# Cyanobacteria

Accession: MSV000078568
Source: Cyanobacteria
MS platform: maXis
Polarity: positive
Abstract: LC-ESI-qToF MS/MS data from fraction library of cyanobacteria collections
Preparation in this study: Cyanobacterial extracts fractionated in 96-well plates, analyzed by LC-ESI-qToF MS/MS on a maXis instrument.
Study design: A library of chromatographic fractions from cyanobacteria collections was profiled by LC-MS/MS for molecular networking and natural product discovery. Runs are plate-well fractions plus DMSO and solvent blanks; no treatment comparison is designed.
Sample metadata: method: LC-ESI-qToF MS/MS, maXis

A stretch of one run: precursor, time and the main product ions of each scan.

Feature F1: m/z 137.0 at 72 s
51.3:7 64.4:8 80.6:9 89.4:7 90.5:37 91.0:8 92.5:7 98.0:31 98.5:7 99.5:19 100.0:8 105.5:7 107.0:100 107.1:7 107.5:9 108.0:7 108.5:14 115.0:8 116.0:75 116.5:13 117.0:8 117.0:23 117.5:19 118.5:8 124.0:8 125.5:9 127.5:7 135.0:8

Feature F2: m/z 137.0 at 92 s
70.1:8 79.7:7 90.5:31 98.0:68 99.0:8 99.5:49 102.0:7 105.5:21 106.5:7 107.0:52 107.5:12 108.0:16 108.5:36 109.0:12 109.5:7 112.0:9 116.0:100 116.5:9 116.9:7 117.0:8 120.0:7 125.0:9 127.5:8 128.0:7 131.5:8 134.5:8 134.9:7 135.0:11

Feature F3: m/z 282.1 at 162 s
53.0:6 109.1:6 135.0:8 140.9:7 168.1:6 186.1:8 195.1:6 197.1:7 199.4:7 206.1:7 207.1:7 211.1:6 221.1:6 221.9:7 230.9:6 236.1:12 236.1:13 237.1:9 240.1:7 241.0:6 247.1:8 249.1:8 254.2:6 261.0:6 264.1:11 268.9:7 280.2:8 282.1:100

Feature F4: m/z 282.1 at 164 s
83.8:4 97.1:4 106.1:4 111.1:3 123.1:5 144.1:4 168.1:7 181.0:5 185.1:4 186.1:3 195.0:4 207.0:3 207.5:4 208.1:4 219.2:4 223.1:3 226.1:3 231.0:4 236.1:4 237.1:4 240.9:4 243.4:3 250.1:3 263.2:3 266.8:3 280.2:9 282.0:5 282.2:100

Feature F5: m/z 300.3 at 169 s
103.0:4 129.1:3 135.1:3 140.1:5 159.5:3 180.0:3 194.9:3 216.1:3 219.1:3 220.1:10 220.9:7 221.2:3 254.1:3 254.4:3 255.2:3 257.2:8 259.1:3 262.0:3 264.2:4 275.6:3 278.9:4 279.1:3 283.2:3 292.4:3 294.3:3 298.2:3 300.2:4 300.3:100

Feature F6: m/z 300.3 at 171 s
57.7:11 80.3:10 90.8:12 96.1:9 108.5:10 140.1:15 178.0:9 180.0:9 200.1:12 209.2:13 210.2:12 212.9:11 220.1:13 222.5:11 231.1:9 239.2:12 249.3:9 252.0:10 252.2:10 257.2:9 257.3:13 261.1:10 262.1:10 264.0:9 285.3:10 294.1:12 300.2:16 300.3:100

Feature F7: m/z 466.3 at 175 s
72.7:7 121.1:8 143.1:7 157.1:7 199.2:7 212.2:7 227.2:9 231.1:8 276.3:7 302.2:10 308.5:7 319.2:8 337.3:31 338.3:13 350.8:7 370.9:7 380.1:8 380.9:7 383.0:8 412.3:89 413.3:48 414.3:8 430.3:100 431.3:26 448.3:22 449.3:7 450.3:8 466.3:21

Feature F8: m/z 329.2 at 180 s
53.2:7 137.0:7 148.0:8 157.0:8 158.1:8 165.1:8 182.1:7 193.6:7 198.1:9 211.1:8 211.1:8 215.2:7 217.1:7 219.5:7 242.9:8 244.9:10 249.5:9 251.1:8 253.1:7 258.0:8 263.1:7 287.1:8 291.2:9 317.0:7 327.2:7 327.2:9 327.3:8 329.2:100

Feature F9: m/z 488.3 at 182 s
143.1:3 169.1:3 208.0:2 227.0:2 254.1:3 258.9:3 261.4:2 297.2:2 357.5:3 381.5:3 392.9:3 395.2:4 412.0:2 413.3:18 414.3:3 430.3:3 438.7:2 467.8:3 470.3:7 471.3:6 477.3:3 485.3:3 485.4:3 485.8:2 486.3:3 487.9:3 488.2:4 488.3:100

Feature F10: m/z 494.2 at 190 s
97.1:7 133.1:6 135.1:7 163.2:6 202.1:8 218.1:8 232.1:7 250.2:8 257.1:10 261.1:7 263.1:11 288.9:7 300.1:7 302.2:7 311.3:6 318.2:6 332.0:7 332.3:7 365.1:7 371.4:7 377.9:6 414.3:11 417.9:7 427.2:10 444.3:7 492.2:100 492.3:8 494.3:88

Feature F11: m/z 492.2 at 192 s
190.1:6 197.1:6 222.9:8 224.1:6 227.0:6 237.1:8 238.1:6 239.1:6 245.1:6 247.4:6 269.6:6 288.9:10 293.8:6 343.1:7 368.1:6 378.4:6 382.2:7 387.8:7 405.1:6 411.2:7 411.6:6 413.3:7 422.6:6 430.9:6 449.2:6 489.3:27 490.3:14 492.2:100

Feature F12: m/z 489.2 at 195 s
165.1:7 173.7:9 222.0:7 227.0:9 235.1:11 242.2:7 253.2:7 256.1:9 302.9:7 321.9:7 348.4:7 350.9:8 350.9:8 356.0:8 364.6:7 373.7:7 376.4:8 376.9:7 390.0:7 417.4:8 419.2:7 419.6:7 427.0:7 428.9:7 474.2:8 474.9:7 478.8:8 489.3:100
